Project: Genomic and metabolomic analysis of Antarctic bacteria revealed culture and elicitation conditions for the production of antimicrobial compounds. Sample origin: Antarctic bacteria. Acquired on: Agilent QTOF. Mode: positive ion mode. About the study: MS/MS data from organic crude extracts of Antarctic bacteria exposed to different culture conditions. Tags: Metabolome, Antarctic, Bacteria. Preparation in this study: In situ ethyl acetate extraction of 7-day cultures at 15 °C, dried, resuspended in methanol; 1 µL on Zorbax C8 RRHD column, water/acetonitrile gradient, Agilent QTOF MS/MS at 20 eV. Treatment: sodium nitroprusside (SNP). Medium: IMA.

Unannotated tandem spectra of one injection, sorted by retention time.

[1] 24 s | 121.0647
'53.029': 3
'55.004': 4
'69.033': 7
'70.018': 10
'77.027': 61
'78.028': 4
'80.034': 4
'81.021': 5
'91.040': 55
'92.040': 4
'93.058': 100
'94.025': 9
'94.052': 20
'95.046': 6
'95.055': 5
'96.025': 2
'96.039': 3
'96.050': 5
'103.039': 51
'104.042': 18

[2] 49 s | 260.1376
'56.032': 4
'91.037': 2
'110.041': 2
'111.074': 2
'117.039': 3
'121.043': 11
'123.069': 4
'137.056': 3
'141.049': 3
'141.082': 3
'143.075': 2
'148.049': 6
'156.043': 4
'157.050': 2
'160.050': 5
'172.062': 5
'174.069': 3
'178.060': 6
'186.070': 3
'197.081': 3
'197.103': 4
'200.096': 5
'201.076': 7
'215.041': 2
'216.127': 2
'224.099': 2
'225.075': 3
'225.094': 4
'226.075': 17
'227.082': 45
'228.086': 18
'230.081': 3
'230.110': 11
'232.110': 4
'242.106': 100
'243.107': 37

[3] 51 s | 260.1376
'60.993': 4
'81.014': 7
'107.050': 4
'108.058': 4
'121.041': 5
'123.065': 2
'124.056': 2
'130.008': 4
'139.043': 2
'142.068': 4
'174.036': 6
'187.938': 8
'189.969': 2
'197.104': 4
'200.093': 3
'201.075': 6
'203.066': 3
'214.109': 8
'215.086': 4
'225.079': 10
'225.099': 3
'226.075': 14
'227.084': 64
'228.087': 8
'230.109': 18
'231.109': 4
'232.071': 3
'232.995': 6
'233.138': 3
'242.104': 100
'243.014': 4
'243.107': 27
'244.083': 2
'244.108': 4
'246.026': 4
'246.128': 2

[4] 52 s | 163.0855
'77.019': 55
'80.031': 79
'94.047': 98
'108.028': 48
'120.025': 28
'122.008': 17
'122.043': 28
'123.005': 100
'123.074': 63
'136.078': 85
'147.069': 62

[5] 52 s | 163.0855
'52.986': 26
'53.025': 100
'56.036': 7
'56.949': 16
'63.009': 11
'65.024': 13
'66.017': 18
'67.024': 10
'67.038': 6
'67.996': 6
'68.034': 35
'77.022': 28
'78.015': 23
'79.022': 4
'80.032': 47
'81.044': 10
'82.039': 14
'90.017': 14
'91.036': 11
'92.019': 16
'94.045': 25
'95.041': 33
'96.027': 11
'102.015': 8
'105.023': 5
'107.039': 20
'108.061': 6
'119.042': 55
'121.058': 44
'122.034': 16
'122.064': 30
'123.071': 21
'135.072': 12
'136.077': 19
'147.071': 12
'147.995': 4

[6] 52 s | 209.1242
'87.027': 54
'112.052': 78
'113.023': 46
'135.034': 100
'136.956': 60
'138.102': 43
'166.029': 83
'166.062': 34
'167.058': 51
'168.063': 25
'168.952': 52
'174.079': 46
'180.896': 38
'193.083': 47

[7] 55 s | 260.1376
'70.052': 6
'97.055': 7
'136.054': 8
'147.024': 2
'153.052': 3
'154.050': 3
'157.129': 4
'159.045': 3
'164.050': 2
'174.072': 2
'197.081': 3
'199.068': 3
'199.092': 2
'200.099': 7
'214.112': 3
'219.068': 3
'224.094': 4
'225.078': 4
'226.075': 11
'227.083': 39
'228.087': 15
'230.108': 7
'231.107': 4
'232.128': 2
'242.107': 100
'243.111': 6
'244.117': 2

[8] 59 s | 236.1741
'69.016': 52
'70.049': 25
'86.082': 79
'109.061': 44
'110.041': 17
'111.067': 40
'121.059': 33
'126.036': 45
'130.078': 21
'163.047': 20
'194.058': 56
'194.146': 100
'195.066': 67

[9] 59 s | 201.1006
'79.002': 34
'81.016': 39
'89.024': 35
'91.040': 97
'96.061': 50
'103.036': 24
'106.048': 21
'108.039': 18
'112.065': 45
'115.039': 40
'117.042': 23
'121.049': 100
'132.051': 24
'135.007': 30
'143.038': 22
'145.067': 18
'146.968': 22
'147.065': 34
'158.076': 38
'159.044': 24
'159.068': 51
'160.056': 34
'161.057': 28
'162.074': 28
'164.002': 15
'170.039': 17
'172.011': 22
'173.049': 24
'173.087': 59
'174.081': 24
'175.053': 35
'184.071': 40
'186.059': 18
'187.051': 17
'187.067': 40
'187.103': 13

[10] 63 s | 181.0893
'51.012': 8
'54.025': 4
'55.042': 12
'56.002': 4
'56.037': 8
'57.055': 4
'70.052': 79
'74.003': 3
'75.009': 4
'76.018': 4
'77.026': 61
'78.028': 19
'80.036': 5
'84.031': 11
'91.040': 4
'92.041': 9
'97.062': 3
'98.050': 9
'99.007': 4
'101.025': 21
'102.030': 4
'115.025': 3
'115.041': 8
'117.045': 4
'125.055': 7
'126.033': 14
'127.040': 100
'128.038': 40
'129.038': 11
'136.059': 4
'139.029': 3
'152.033': 13
'153.041': 20
'154.048': 34
'155.053': 9
'179.047': 10

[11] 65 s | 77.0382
'49.999': 5
'51.010': 100
'52.019': 12

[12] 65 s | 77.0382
'50.002': 15
'51.011': 100
'52.018': 10
'53.026': 6
'63.012': 6

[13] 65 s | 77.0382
'50.003': 100
'51.009': 78
'52.016': 10
'60.995': 15
'62.001': 3
'72.997': 5
'74.001': 13

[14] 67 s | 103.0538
'50.002': 2
'51.012': 46
'77.026': 100
'78.030': 2
'79.042': 6

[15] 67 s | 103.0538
'50.004': 14
'51.011': 100
'52.014': 3
'53.029': 2
'77.028': 10

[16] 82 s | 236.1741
'89.045': 39
'100.069': 6
'133.063': 24
'135.074': 8
'136.087': 14
'141.041': 4
'156.070': 22
'157.034': 22
'166.053': 33
'177.123': 100
'178.130': 22
'180.053': 20
'180.098': 18
'187.072': 5
'193.027': 6
'193.972': 7
'194.153': 60
'195.069': 35
'195.155': 12
'203.138': 10
'211.040': 18
'212.090': 17
'218.095': 10

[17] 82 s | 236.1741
'84.065': 4
'93.053': 3
'96.056': 4
'107.042': 9
'110.065': 2
'117.056': 5
'122.067': 3
'124.067': 13
'127.056': 3
'132.025': 6
'133.001': 4
'134.040': 3
'135.072': 3
'136.010': 2
'136.046': 4
'137.084': 3
'146.046': 5
'150.035': 4
'175.106': 6
'177.123': 100
'178.125': 27
'179.124': 6
'181.058': 5
'181.959': 9
'182.064': 3
'194.147': 15
'196.072': 4
'218.067': 5
'221.133': 3
'222.050': 4

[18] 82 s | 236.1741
'53.024': 16
'55.924': 6
'57.023': 9
'78.030': 11
'79.040': 9
'80.035': 12
'81.059': 14
'82.054': 7
'84.069': 11
'94.053': 13
'95.044': 13
'96.999': 6
'97.060': 18
'105.052': 14
'107.029': 7
'110.083': 11
'111.046': 6
'121.062': 22
'122.069': 100
'128.031': 20
'132.060': 18
'133.035': 6
'133.058': 9
'135.076': 20
'136.084': 15
'140.033': 7
'148.083': 8
'157.068': 11
'177.122': 21
'183.071': 11
'192.052': 9
'193.050': 12
'197.057': 14
'208.042': 7
'220.061': 8
'222.070': 6

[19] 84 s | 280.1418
'69.020': 45
'84.069': 61
'110.049': 56
'131.054': 58
'133.045': 29
'133.072': 31
'134.078': 45
'137.005': 93
'166.105': 32
'178.061': 46
'179.022': 45
'197.189': 29
'198.040': 45
'208.102': 34
'212.068': 27
'218.133': 57
'223.113': 48
'225.075': 33
'238.119': 95
'238.173': 43
'240.103': 78
'252.085': 43
'262.113': 48
'264.128': 100
'265.069': 28
'265.119': 30
'266.081': 96
'274.050': 36

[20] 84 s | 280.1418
'80.007': 16
'81.019': 33
'105.056': 19
'134.045': 23
'146.041': 24
'148.053': 18
'157.057': 37
'157.089': 16
'161.051': 18
'162.033': 34
'163.055': 19
'166.072': 23
'170.067': 30
'177.048': 26
'178.070': 24
'184.072': 39
'195.112': 24
'220.111': 22
'223.105': 27
'226.077': 16
'234.095': 27
'237.093': 19
'238.115': 100
'239.068': 20
'239.118': 18
'251.065': 20
'262.115': 19
'262.138': 20
'263.117': 19
'264.089': 16
'264.127': 28
'265.124': 30
'266.059': 17
'266.149': 22
'266.981': 35
'267.088': 27

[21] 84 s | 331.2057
'56.958': 26
'62.048': 22
'69.022': 48
'70.025': 23
'84.066': 49
'92.042': 24
'94.049': 47
'95.032': 28
'105.053': 100
'106.061': 29
'109.046': 26
'119.059': 23
'121.051': 52
'123.066': 26
'132.020': 27
'136.046': 64
'140.033': 24
'149.032': 33
'153.060': 26
'157.060': 34
'169.044': 28
'171.048': 23
'171.085': 30
'176.101': 26
'189.040': 27
'200.036': 33
'200.095': 35
'213.055': 33
'216.068': 31
'228.084': 23
'228.133': 39
'239.033': 38
'270.092': 41
'271.103': 21
'286.125': 27
'291.075': 22

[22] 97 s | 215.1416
'59.890': 42
'69.057': 48
'83.036': 20
'86.057': 17
'97.052': 28
'105.059': 85
'109.064': 65
'121.053': 42
'128.089': 43
'131.073': 100
'142.058': 27
'143.065': 74
'144.039': 17
'144.077': 98
'147.064': 50
'154.064': 20
'155.067': 51
'159.101': 50
'160.059': 77
'170.074': 82
'171.065': 16
'171.094': 13
'172.072': 54
'172.110': 58
'173.083': 96
'174.096': 71
'175.071': 13
'176.094': 62
'185.083': 20
'186.039': 13
'187.048': 31
'188.058': 14
'189.085': 66
'197.114': 41
'198.086': 54
'200.026': 22

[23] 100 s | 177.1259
'51.010': 11
'53.027': 13
'55.043': 19
'65.023': 13
'67.040': 37
'69.024': 12
'76.016': 10
'77.026': 100
'78.020': 22
'78.035': 18
'78.991': 18
'79.040': 18
'80.039': 15
'82.053': 32
'90.036': 15
'91.040': 43
'93.055': 21
'94.015': 13
'96.029': 15
'100.059': 15
'102.936': 21
'103.041': 15
'104.955': 10
'105.021': 15
'105.055': 57
'106.054': 34
'107.055': 16
'115.040': 13
'127.036': 15
'127.049': 10
'131.042': 16
'134.040': 13
'136.006': 10
'136.062': 13
'148.052': 12
'164.007': 21

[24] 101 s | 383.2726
'72.069': 28
'130.056': 21
'132.030': 22
'141.056': 16
'151.058': 17
'153.114': 19
'166.104': 16
'173.042': 15
'196.057': 16
'227.019': 22
'230.101': 24
'237.040': 16
'243.141': 22
'249.051': 29
'250.136': 15
'263.070': 26
'265.035': 17
'266.066': 15
'267.055': 76
'268.050': 20
'275.063': 18
'299.098': 21
'304.137': 18
'332.281': 28
'333.177': 16
'344.094': 19
'348.138': 15
'349.133': 41
'349.303': 62
'350.298': 58
'353.179': 17
'367.146': 18
'367.205': 14
'367.312': 100
'368.316': 17
'368.651': 14

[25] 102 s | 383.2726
'55.044': 25
'57.026': 11
'57.059': 36
'69.035': 13
'69.060': 17
'71.075': 24
'72.070': 100
'79.041': 47
'81.057': 11
'87.013': 15
'91.042': 14
'95.073': 21
'96.997': 11
'105.058': 51
'107.077': 17
'109.087': 15
'114.021': 12
'115.038': 9
'120.043': 14
'122.078': 10
'123.105': 11
'124.072': 11
'125.088': 10
'134.974': 19
'138.969': 27
'141.112': 12
'152.093': 17
'175.027': 15
'199.013': 10
'213.121': 10
'217.108': 10
'236.092': 10
'240.112': 11
'259.069': 10
'264.102': 14
'341.073': 11

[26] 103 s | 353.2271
'55.040': 27
'73.033': 32
'81.017': 27
'81.055': 14
'93.060': 16
'96.031': 100
'97.087': 44
'101.013': 14
'105.056': 15
'106.059': 42
'111.038': 42
'120.044': 6
'121.055': 11
'122.053': 23
'122.066': 27
'140.041': 2
'160.061': 21
'163.054': 8
'191.076': 26
'193.067': 20
'200.086': 66
'208.112': 10
'211.067': 21
'217.121': 42
'242.154': 13
'250.138': 31
'256.110': 30
'310.170': 13
'340.763': 10

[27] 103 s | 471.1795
'125.078': 30
'179.106': 50
'195.054': 50
'207.096': 34
'234.060': 100
'238.985': 17
'281.095': 23
'284.114': 11
'298.947': 21
'299.087': 39
'306.189': 25
'355.312': 19
'367.136': 28
'392.107': 30
'409.327': 25
'410.245': 16
'414.240': 21
'441.904': 5
'454.103': 23
'454.206': 37
'454.279': 21
'455.186': 14
'458.135': 7

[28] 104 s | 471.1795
'156.088': 17
'175.056': 26
'176.097': 25
'190.074': 27
'191.101': 14
'195.047': 19
'216.069': 21
'232.081': 20
'238.131': 25
'263.061': 37
'274.089': 19
'279.093': 31
'281.093': 18
'283.034': 26
'291.069': 35
'291.172': 11
'299.085': 17
'333.112': 12
'336.142': 16
'336.954': 14
'344.120': 12
'360.120': 23
'373.190': 14
'385.138': 11
'390.147': 12
'395.160': 13
'398.186': 35
'399.160': 27
'401.135': 15
'423.335': 23
'424.347': 27
'425.178': 15
'438.146': 12
'442.339': 13
'456.295': 35
'471.173': 100

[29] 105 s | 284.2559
'56.037': 8
'69.022': 5
'81.026': 2
'84.068': 100
'85.068': 2
'87.031': 2
'97.054': 6
'99.067': 5
'109.050': 3
'129.979': 3
'143.109': 3
'148.098': 4
'155.049': 4
'161.109': 3
'163.102': 5
'224.114': 2
'225.038': 6
'227.107': 2
'240.114': 2
'254.071': 2
'256.086': 4

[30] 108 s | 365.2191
'105.056': 33
'107.073': 24
'109.053': 30
'121.053': 33
'122.060': 37
'134.086': 29
'138.080': 33
'144.067': 24
'148.101': 21
'153.065': 23
'164.096': 35
'172.103': 57
'177.080': 26
'178.083': 24
'181.107': 28
'186.116': 100
'187.109': 32
'222.142': 30
'223.127': 24
'224.125': 24
'227.020': 21
'254.048': 25
'256.140': 24
'288.123': 22
'288.187': 63
'291.175': 32
'292.181': 26
'294.875': 52
'295.113': 30
'306.083': 21
'306.163': 22
'309.133': 32
'323.113': 21
'339.043': 50
'350.135': 39
'351.170': 29

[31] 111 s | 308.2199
'57.059': 26
'71.000': 9
'79.043': 8
'81.061': 23
'82.063': 12
'84.069': 29
'108.072': 14
'123.105': 22
'126.079': 30
'137.113': 12
'152.057': 75
'153.055': 6
'168.089': 26
'169.096': 26
'263.155': 5
'263.180': 11
'264.092': 6
'265.208': 15
'275.181': 7
'290.202': 100
'290.939': 9
'291.198': 28

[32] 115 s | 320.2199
'55.048': 3
'84.071': 18
'93.985': 6
'113.082': 7
'121.055': 4
'127.093': 10
'137.087': 3
'152.065': 39
'159.103': 12
'164.097': 14
'165.088': 9
'168.096': 11
'180.910': 4
'192.133': 14
'211.121': 3
'273.178': 4
'277.203': 31
'302.128': 7
'302.201': 100
'303.139': 6
'303.201': 24
'304.223': 7
'304.250': 3
'318.346': 3

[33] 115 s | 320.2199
'56.041': 11
'62.051': 9
'68.053': 11
'79.046': 14
'81.061': 18
'84.071': 32
'86.087': 14
'96.074': 20
'99.036': 16
'109.054': 64
'109.091': 17
'118.053': 11
'119.072': 13
'121.052': 9
'121.086': 8
'126.079': 69
'137.083': 8
'145.092': 11
'151.064': 15
'152.060': 97
'153.059': 11
'168.090': 29
'177.113': 15
'196.130': 12
'223.031': 11
'227.065': 12
'249.140': 9
'250.137': 9
'273.176': 22
'274.174': 10
'277.200': 15
'302.199': 100
'303.176': 25
'303.204': 76
'305.139': 8
'305.238': 8

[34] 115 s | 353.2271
'88.100': 18
'117.026': 36
'120.069': 16
'123.069': 19
'144.054': 20
'151.105': 20
'172.091': 17
'200.888': 8
'214.126': 34
'226.066': 16
'244.080': 18
'263.108': 12
'263.129': 7
'267.193': 12
'281.076': 8
'284.944': 4
'294.135': 9
'300.221': 17
'317.206': 6
'318.204': 7
'336.273': 29
'338.154': 26
'341.000': 100
'351.061': 13

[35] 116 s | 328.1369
'57.027': 35
'91.000': 28
'121.054': 15
'125.083': 16
'140.056': 26
'143.055': 6
'147.099': 8
'149.030': 7
'180.087': 21
'188.075': 10
'189.110': 24
'217.032': 16
'217.084': 21
'218.033': 23
'218.105': 20
'240.186': 12
'241.189': 29
'251.077': 48
'269.087': 66
'270.087': 13
'271.035': 12
'286.122': 31
'296.228': 9
'310.114': 100
'311.120': 15
'312.102': 34
'312.210': 9
'313.109': 12
'313.146': 10
'313.170': 11
'315.103': 6

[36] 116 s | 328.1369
'69.022': 15
'99.037': 29
'105.058': 26
'121.053': 34
'132.999': 11
'135.076': 41
'137.066': 16
'138.079': 20
'149.034': 10
'153.112': 21
'158.038': 15
'159.106': 12
'164.055': 15
'187.132': 30
'201.097': 34
'211.963': 11
'217.027': 21
'218.103': 20
'219.157': 21
'220.171': 20
'224.117': 25
'226.098': 17
'240.179': 28
'241.184': 24
'249.142': 15
'251.081': 100
'252.081': 10
'253.053': 11
'268.176': 13
'269.086': 87
'270.087': 17
'271.090': 15
'287.066': 13
'310.115': 72
'311.113': 73
'312.107': 37

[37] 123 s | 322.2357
'83.041': 13
'109.056': 16
'120.070': 11
'125.085': 9
'152.062': 63
'155.135': 24
'166.833': 7
'168.096': 76
'169.096': 20
'225.283': 9
'238.168': 10
'239.161': 20
'241.063': 8
'267.110': 49
'275.182': 7
'282.225': 7
'291.283': 7
'294.140': 6
'304.218': 100
'305.216': 21
'320.082': 11

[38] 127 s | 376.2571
'99.050': 2
'118.044': 11
'293.177': 3
'302.173': 2
'374.742': 1
'376.253': 100

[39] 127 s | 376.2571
'57.064': 45
'138.082': 35
'169.020': 20
'209.116': 72
'210.128': 15
'262.726': 30
'275.164': 11
'276.174': 15
'284.918': 6
'293.180': 100
'302.182': 13
'320.111': 8
'328.162': 36
'347.305': 23
'358.241': 20

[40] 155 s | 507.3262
'87.029': 63
'97.054': 36
'175.081': 35
'283.158': 27
'327.187': 14
'370.209': 27
'375.264': 10
'382.265': 10
'402.197': 14
'421.210': 16
'439.211': 8
'447.226': 14
'479.285': 17
'481.284': 16
'490.349': 12
'491.235': 20
'493.252': 100
'504.448': 7
'505.585': 15
